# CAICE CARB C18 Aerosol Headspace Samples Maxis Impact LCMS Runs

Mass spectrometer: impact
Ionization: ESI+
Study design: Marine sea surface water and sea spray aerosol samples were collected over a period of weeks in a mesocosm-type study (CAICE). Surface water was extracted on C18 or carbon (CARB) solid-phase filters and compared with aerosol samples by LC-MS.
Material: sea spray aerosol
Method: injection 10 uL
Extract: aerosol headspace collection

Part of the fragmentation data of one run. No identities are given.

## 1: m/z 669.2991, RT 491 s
strong (>30%): 357.148
medium (5-30%): 622.029 359.139 358.151
weak (<5%): 429.710 375.203 375.159 357.411 151.097 115.094

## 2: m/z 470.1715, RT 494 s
strong (>30%): 423.176 405.161 387.153 369.136 351.132
medium (5-30%): 441.221 405.257 370.147 306.970 141.111

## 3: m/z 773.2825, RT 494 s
strong (>30%): 692.308 691.303 357.150
medium (5-30%): 704.304 694.910 693.330 473.118 359.158 358.149 222.873

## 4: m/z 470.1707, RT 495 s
strong (>30%): 405.160 369.139 351.127
medium (5-30%): 428.183 423.167 387.151 369.015 269.998 238.117 191.036

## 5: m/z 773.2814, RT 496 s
strong (>30%): 692.305 691.306 357.148
medium (5-30%): 712.295 693.299 398.150 375.157 358.155 331.934 133.083

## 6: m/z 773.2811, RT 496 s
strong (>30%): 691.302 358.150 357.147
medium (5-30%): 693.318 692.305 438.202 359.142 357.208 311.366 301.335

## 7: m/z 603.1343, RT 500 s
strong (>30%): 357.150
medium (5-30%): 561.884 502.227 440.182 439.150 358.151 287.001 286.941 184.882 128.952

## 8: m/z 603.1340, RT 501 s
strong (>30%): 358.150 357.151
medium (5-30%): 469.183 440.164 439.159 359.148 273.108 269.140 247.144 82.966

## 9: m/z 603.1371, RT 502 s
strong (>30%): 357.150
medium (5-30%): 478.959 439.157 359.149 358.153 357.203 357.051 280.186 186.887 184.894

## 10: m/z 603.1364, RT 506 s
strong (>30%): 358.157 357.149
medium (5-30%): 588.929 519.041 439.153 405.155 379.197 359.148 184.978 184.889

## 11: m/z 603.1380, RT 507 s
strong (>30%): 358.158 357.147
medium (5-30%): 440.758 440.148 375.156 360.157 344.836 269.007 184.897 104.989

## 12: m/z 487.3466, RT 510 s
strong (>30%): 425.181 419.193 399.151 381.131 369.111 348.915 299.019 198.944 173.020 168.016

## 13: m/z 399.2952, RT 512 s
strong (>30%): 357.149
medium (5-30%): 369.987 359.147 358.151 352.668 315.110 279.046 239.021 181.021 117.957

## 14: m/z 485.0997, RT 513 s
strong (>30%): 438.173 402.164 376.966 330.111 301.069 285.054 241.978 226.070 223.072 142.940

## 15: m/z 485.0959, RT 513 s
strong (>30%): 465.044 444.012 400.304 357.139 340.312 325.137 324.161 284.279 226.049 225.067

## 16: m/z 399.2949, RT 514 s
strong (>30%): 357.148
medium (5-30%): 358.153 355.145 246.101 192.916
weak (<5%): 360.164 359.152 286.934 252.904 229.998

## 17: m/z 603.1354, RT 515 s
strong (>30%): 357.144
medium (5-30%): 440.149 439.145 362.952 360.142 359.149 358.212 358.161 273.182 128.950

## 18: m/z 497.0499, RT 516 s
strong (>30%): 357.146
medium (5-30%): 458.093 458.059 415.307 388.162 377.905 358.156 352.138 233.072 162.120

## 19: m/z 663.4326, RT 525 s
strong (>30%): 551.329 495.261
medium (5-30%): 622.055 607.395 535.262 497.278 496.269 439.203 383.143 371.196

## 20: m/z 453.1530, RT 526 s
strong (>30%): 371.165
medium (5-30%): 395.239 373.158 372.162 369.155 283.933 246.075 228.159 221.060 112.987

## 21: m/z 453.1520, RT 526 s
strong (>30%): 371.166
medium (5-30%): 373.152 370.147 345.060 335.126 275.129 256.162 247.974 241.975 160.957

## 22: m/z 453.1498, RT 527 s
strong (>30%): 372.170 371.161
medium (5-30%): 389.182 378.318 327.097 287.189 222.903 210.934 178.971 136.084

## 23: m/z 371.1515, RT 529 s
strong (>30%): 369.149 331.105 289.154 285.047 269.939 242.223 215.005 205.032 104.996 65.944

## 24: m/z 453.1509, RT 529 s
strong (>30%): 372.169 371.163
medium (5-30%): 450.239 413.149 389.170 373.159 371.043 322.399 255.780 209.000

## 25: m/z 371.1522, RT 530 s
strong (>30%): 361.366 350.345 327.083 314.338 291.964 250.044 243.004 226.076 138.089 128.949

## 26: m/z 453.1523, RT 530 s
strong (>30%): 372.168 371.163
medium (5-30%): 451.277 389.174 373.164 368.194 255.764 207.067 164.029 139.046

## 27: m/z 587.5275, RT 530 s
strong (>30%): 584.377 484.112 404.444 371.171 344.985 264.002 263.020 262.990 193.045 104.991

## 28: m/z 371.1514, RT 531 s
strong (>30%): 369.218 368.222 285.198 283.250 266.821 263.022 227.064 221.989 206.912 115.049

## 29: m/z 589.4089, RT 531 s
strong (>30%): 587.553
medium (5-30%): 566.337 363.179 321.878 282.872 249.990 233.014 181.036 162.997 153.088

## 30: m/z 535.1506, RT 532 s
strong (>30%): 371.162
medium (5-30%): 533.364 529.161 453.165 373.169 372.168 371.112 313.879 266.909 249.151

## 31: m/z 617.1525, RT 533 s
strong (>30%): 615.557 540.003 371.164
medium (5-30%): 475.986 454.165 453.166 389.158 372.171 288.995 186.997

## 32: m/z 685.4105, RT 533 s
strong (>30%): 681.409 495.900 453.189 372.157 371.146 357.145 343.887 253.749 218.128 129.993

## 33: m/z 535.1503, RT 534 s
strong (>30%): 371.164
medium (5-30%): 532.872 453.159 389.176 373.173 372.163 359.233 299.305 213.039 104.991

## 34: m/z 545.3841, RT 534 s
strong (>30%): 464.567 385.177 372.189 357.046 302.966 299.195 297.087 161.144 144.961 128.954

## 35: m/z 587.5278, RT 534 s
strong (>30%): 585.410 529.888 385.187 372.177 371.158 344.981 204.997 189.002 184.886 144.968

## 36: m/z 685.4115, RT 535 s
strong (>30%): 627.440 624.132 497.265 415.018 378.909 372.186 371.164 366.849 341.013 101.015

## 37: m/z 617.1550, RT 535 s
strong (>30%): 371.163
medium (5-30%): 540.002 535.171 533.057 454.167 453.166 374.157 373.155 372.168 184.890

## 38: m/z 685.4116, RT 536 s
strong (>30%): 453.168 371.162
medium (5-30%): 454.150 429.112 399.182 370.683 357.144 248.176 186.990 184.891

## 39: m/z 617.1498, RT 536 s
strong (>30%): 372.167 371.163
medium (5-30%): 540.004 533.060 454.160 453.159 389.169 373.162 185.886 184.886

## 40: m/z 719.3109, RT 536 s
strong (>30%): 371.164
medium (5-30%): 577.507 389.186 373.165 372.168 371.341
weak (<5%): 436.119 371.229 248.724 172.981

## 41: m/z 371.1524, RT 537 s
strong (>30%): 369.293 368.420 319.271 299.790 285.077 268.135 258.018 256.117 228.999 120.114

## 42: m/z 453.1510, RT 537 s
strong (>30%): 371.165
medium (5-30%): 373.162 372.167
weak (<5%): 391.176 389.171 374.163 297.344 188.000 133.088

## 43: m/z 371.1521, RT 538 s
strong (>30%): 369.436 369.294 287.125 240.104 219.116 205.040 149.021 146.991 134.998 97.032

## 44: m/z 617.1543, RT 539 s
strong (>30%): 372.164 371.163
medium (5-30%): 558.008 539.990 477.996 453.161 390.886 374.161 373.148 184.886

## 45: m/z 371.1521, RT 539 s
strong (>30%): 369.394 369.293 351.705 271.035 228.989 167.005 104.994
medium (5-30%): 369.435 338.316 186.987

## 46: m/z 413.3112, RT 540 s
strong (>30%): 371.164
medium (5-30%): 389.170 373.161 372.168
weak (<5%): 390.187 387.720 371.116 274.296 228.995 184.891

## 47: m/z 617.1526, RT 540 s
strong (>30%): 453.167 372.167 371.163
medium (5-30%): 615.584 540.005 477.978 454.169 373.173 287.024 128.954

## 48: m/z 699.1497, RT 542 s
strong (>30%): 372.163 371.164
medium (5-30%): 536.174 535.153 533.063 455.172 453.171 373.163 199.090 184.896

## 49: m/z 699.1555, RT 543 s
strong (>30%): 372.162 371.161
medium (5-30%): 536.155 535.158 533.059 455.162 453.163 373.163 372.222 253.971

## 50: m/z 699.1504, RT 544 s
strong (>30%): 371.161
medium (5-30%): 695.444 535.157 453.165 374.186 373.173 372.167 289.868 268.995 184.892

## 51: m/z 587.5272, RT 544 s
strong (>30%): 453.172 371.157 106.946
medium (5-30%): 465.459 455.779 373.156 342.886 321.015 262.986 228.989

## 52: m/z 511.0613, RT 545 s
strong (>30%): 372.160 371.163 269.001 186.998
medium (5-30%): 427.129 371.213 329.237 184.889 161.105 75.023

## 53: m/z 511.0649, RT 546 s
strong (>30%): 371.163 104.991
medium (5-30%): 472.125 446.164 372.159 351.183 315.018 267.000 196.035 165.896

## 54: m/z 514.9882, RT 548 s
strong (>30%): 269.000 186.994
medium (5-30%): 511.813 413.905 372.168 266.894 191.064 189.013 104.989 104.928

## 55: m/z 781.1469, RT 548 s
strong (>30%): 779.549 536.184 535.158 453.169 371.165 186.993
medium (5-30%): 719.322 537.178 373.163 269.007

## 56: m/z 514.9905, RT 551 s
strong (>30%): 372.170 186.995
medium (5-30%): 513.393 371.158 269.001 250.006 244.967 184.890 128.954 104.991

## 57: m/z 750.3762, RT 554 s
strong (>30%): 710.389 709.383
medium (5-30%): 712.391 711.379 679.667 503.167 488.383 421.172 268.996 157.197

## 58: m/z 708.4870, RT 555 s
strong (>30%): 663.453 608.394 607.389 552.333 551.325 495.266
medium (5-30%): 664.445 496.261 495.336 440.202

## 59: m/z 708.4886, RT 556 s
strong (>30%): 664.452 663.452 608.396 607.393 552.331 551.326 496.270 495.261
medium (5-30%): 665.436 439.206

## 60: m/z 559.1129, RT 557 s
strong (>30%): 496.680 371.167 358.078 357.066 329.237 301.053 228.989 228.980 225.043 184.896

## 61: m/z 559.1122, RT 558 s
strong (>30%): 371.164 228.985 227.069
medium (5-30%): 518.833 357.067 347.989 301.059 284.057 268.013 224.069

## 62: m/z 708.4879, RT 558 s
strong (>30%): 664.458 663.458 608.393 607.391 551.328 495.266
medium (5-30%): 665.459 552.329 496.272 439.202

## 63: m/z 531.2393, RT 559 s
strong (>30%): 371.164
medium (5-30%): 453.173 389.173 378.163 372.161 275.262 184.901 155.046 142.933 48.967

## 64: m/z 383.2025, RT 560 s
strong (>30%): 301.215
medium (5-30%): 381.270 345.143 322.250 321.158 303.219 287.146 283.127 231.176 106.919

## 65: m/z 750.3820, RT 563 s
strong (>30%): 711.379 710.383 709.372
medium (5-30%): 748.527 712.383 614.739 506.039 371.174 184.883 129.984

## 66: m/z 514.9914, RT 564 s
strong (>30%): 371.174 269.003 186.996 184.885 104.990
medium (5-30%): 430.311 429.318 372.168 271.018 224.881

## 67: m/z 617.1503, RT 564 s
strong (>30%): 615.579 371.161
medium (5-30%): 536.174 453.168 374.156 372.168 306.890 268.999 184.888 104.991

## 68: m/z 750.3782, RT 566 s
strong (>30%): 711.375 710.385 709.375
medium (5-30%): 712.456 712.381 693.330 417.973 228.982 222.123 172.986

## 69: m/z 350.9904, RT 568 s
strong (>30%): 186.997 184.889 104.991
medium (5-30%): 225.884 225.004 185.909 171.095 129.987 105.996 64.041

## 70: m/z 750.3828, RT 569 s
strong (>30%): 711.383 709.381
medium (5-30%): 747.483 712.382 710.384 685.438 623.040 268.994 232.996 104.991

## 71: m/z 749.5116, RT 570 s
strong (>30%): 711.376 710.387 709.380
medium (5-30%): 712.374 711.451 620.521 585.266 441.376 381.170 352.093

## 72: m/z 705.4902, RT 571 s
strong (>30%): 664.455 663.451 608.393 607.391 552.328 551.330 495.264
medium (5-30%): 663.534 496.274 294.007

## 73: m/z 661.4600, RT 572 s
strong (>30%): 607.403 552.341 551.408 551.333 479.860 439.200 381.306 355.145 228.981 104.987

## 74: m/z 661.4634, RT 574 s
strong (>30%): 609.387 607.392 552.338 551.328 496.272 495.262 387.169 374.880 307.152 245.303

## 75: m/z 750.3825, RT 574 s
strong (>30%): 711.383 710.378 709.381
medium (5-30%): 712.385 709.500 637.293 573.683 436.980 425.098 268.998

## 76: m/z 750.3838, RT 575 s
strong (>30%): 711.380 710.384 709.377
medium (5-30%): 713.393 712.381 710.475 590.433 399.067 253.081 135.102

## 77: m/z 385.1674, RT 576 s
strong (>30%): 349.991 343.135 340.261 323.242 301.213 254.161 221.086 209.092 185.885 184.905

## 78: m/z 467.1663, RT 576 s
strong (>30%): 385.178
medium (5-30%): 387.175 386.183
weak (<5%): 403.187 385.122 281.886 266.905 216.875 160.027 88.058

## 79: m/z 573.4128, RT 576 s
strong (>30%): 385.175
medium (5-30%): 571.397 568.568 413.197 386.181 306.876 251.108 211.098 188.145 185.893

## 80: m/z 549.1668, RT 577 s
strong (>30%): 385.180
medium (5-30%): 467.175 387.178 386.181
weak (<5%): 546.399 469.230 468.191 385.259 186.990 185.885

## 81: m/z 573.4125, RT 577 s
strong (>30%): 386.186 385.188
medium (5-30%): 531.305 348.884 266.894 263.910 244.953 203.058 184.896 133.097

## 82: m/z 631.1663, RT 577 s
strong (>30%): 467.185 385.180
medium (5-30%): 629.565 568.375 468.181 387.164 386.184 385.110 215.925 184.889

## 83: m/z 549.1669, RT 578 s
strong (>30%): 386.181 385.179
medium (5-30%): 467.182 403.193 387.180
weak (<5%): 546.409 404.249 347.794 338.396 283.284

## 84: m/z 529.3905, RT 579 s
strong (>30%): 527.319 443.346 386.198 386.173 385.167 367.070 229.772 203.069 184.899 181.800

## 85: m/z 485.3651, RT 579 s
strong (>30%): 443.132 373.175 326.327 251.006 239.073 186.987 156.955 153.056 137.049 90.978

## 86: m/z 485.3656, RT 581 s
strong (>30%): 483.281 442.998 407.284 401.139 323.149 211.989 205.052 186.995 182.895 122.094

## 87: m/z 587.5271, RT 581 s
strong (>30%): 538.538 495.824 447.206 385.172 284.289 283.293 282.287 269.018 246.022 221.228

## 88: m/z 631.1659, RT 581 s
strong (>30%): 385.180
medium (5-30%): 547.073 505.369 468.182 467.179 447.088 429.298 403.194 386.181 184.887

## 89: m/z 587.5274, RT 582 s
strong (>30%): 585.567 584.353 425.003 385.181 357.152 343.128 257.099 225.087 138.932 129.988

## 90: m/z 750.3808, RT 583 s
strong (>30%): 711.380 710.380 709.377
medium (5-30%): 713.393 712.388 693.351 528.128 394.888 254.148 155.112

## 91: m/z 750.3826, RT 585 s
strong (>30%): 711.384 710.382 709.381
medium (5-30%): 713.402 712.381 709.463 708.977 708.504 708.441 695.377

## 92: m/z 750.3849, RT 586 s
strong (>30%): 712.388 711.383 710.387 709.382
medium (5-30%): 685.417 653.307 429.686 385.189 314.867 185.127

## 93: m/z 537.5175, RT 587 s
strong (>30%): 283.283 282.280 281.300
medium (5-30%): 519.526 386.178 385.181 299.306 284.276 268.276 177.061

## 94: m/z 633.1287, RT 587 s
strong (>30%): 467.180 386.182 385.182
medium (5-30%): 631.466 469.185 468.173 361.042 357.081 355.069 227.034

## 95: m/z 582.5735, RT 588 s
strong (>30%): 299.306 282.281
medium (5-30%): 538.536 537.535 300.311 284.289 283.284 281.295 280.259
weak (<5%): 109.104

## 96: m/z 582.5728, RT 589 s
strong (>30%): 299.309 283.284 282.280
medium (5-30%): 539.539 538.541 537.540 301.312 300.310 284.289 281.296

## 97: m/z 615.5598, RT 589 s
strong (>30%): 554.400 454.198 386.199 385.177 373.253 371.156 358.149 311.334 272.983 188.104

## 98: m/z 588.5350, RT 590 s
strong (>30%): 584.396 373.453 315.810 286.974 284.819 266.883 266.173 251.896 186.993 133.074

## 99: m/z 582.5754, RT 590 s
strong (>30%): 299.308 282.281
medium (5-30%): 538.542 537.534 300.311 283.282 281.294 271.271
weak (<5%): 535.440 128.019

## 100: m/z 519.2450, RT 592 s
strong (>30%): 517.367 419.237 363.169 357.141 308.111 288.255 251.047 227.112
medium (5-30%): 499.302 252.822

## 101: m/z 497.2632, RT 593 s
strong (>30%): 441.214
medium (5-30%): 495.594 442.216 413.278 413.220 359.146 357.153 302.240 209.115 171.110

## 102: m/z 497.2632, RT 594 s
strong (>30%): 441.216
medium (5-30%): 494.559 442.221 441.284 421.249 385.151 357.141 309.135 245.156 209.190

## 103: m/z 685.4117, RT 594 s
strong (>30%): 520.263 519.260
medium (5-30%): 683.255 521.272
weak (<5%): 683.435 641.285 602.254 601.272 522.293 269.019

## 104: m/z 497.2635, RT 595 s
strong (>30%): 442.216 441.217
medium (5-30%): 495.558 494.577 385.160 310.125 291.900 291.125 253.066 187.151

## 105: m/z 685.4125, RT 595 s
strong (>30%): 520.264 519.261
medium (5-30%): 683.261 521.271
weak (<5%): 647.379 641.502 572.812 519.187 497.273 357.051

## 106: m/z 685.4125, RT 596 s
strong (>30%): 520.262 519.260
medium (5-30%): 683.306 683.255 647.332 644.042 602.250 601.289 521.261 519.037

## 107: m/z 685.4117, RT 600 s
strong (>30%): 520.264 519.258
medium (5-30%): 683.438 624.495 603.388 603.330 474.660 240.107 187.000 147.059

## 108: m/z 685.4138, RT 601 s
strong (>30%): 520.261 519.265
medium (5-30%): 683.545 683.410 605.305 521.264 521.250 496.260 324.148 144.082

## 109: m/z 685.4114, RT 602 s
strong (>30%): 520.263 519.260
medium (5-30%): 683.640 683.289 682.447 478.333 461.030 293.189 229.013 184.895

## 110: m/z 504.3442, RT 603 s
strong (>30%): 403.239 347.180 293.118 291.113 235.052
medium (5-30%): 502.396 459.311 404.245 365.172 348.181

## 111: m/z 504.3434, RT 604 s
strong (>30%): 348.187 347.177 291.120
medium (5-30%): 501.367 459.308 459.298 403.238 343.125 235.050 166.094

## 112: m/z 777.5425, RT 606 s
strong (>30%): 775.010 758.748 718.738 453.165 444.231 433.019 432.833 192.187 150.123 119.058

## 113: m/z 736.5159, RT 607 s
strong (>30%): 734.556 733.546
medium (5-30%): 734.684 733.675 620.186 605.354 592.187 439.153 429.810 266.913

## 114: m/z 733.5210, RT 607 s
strong (>30%): 723.855 493.036 385.867 329.869 311.229 282.271 268.850 189.161 164.917 133.086

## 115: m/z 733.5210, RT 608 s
strong (>30%): 730.477 607.430 573.326 566.792 488.155 407.012 347.811 346.796 294.000 236.987

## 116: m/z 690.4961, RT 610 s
strong (>30%): 688.455 687.437 686.433 680.216 609.391 567.317 493.123 357.156 319.059 130.165

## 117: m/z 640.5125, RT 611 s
strong (>30%): 497.261 372.227 360.890 347.177 310.310 307.807 292.290 242.848 177.109 157.008

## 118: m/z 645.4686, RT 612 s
strong (>30%): 642.608 507.602 481.280 429.327 359.241 348.887 266.182 209.153 184.886 170.100
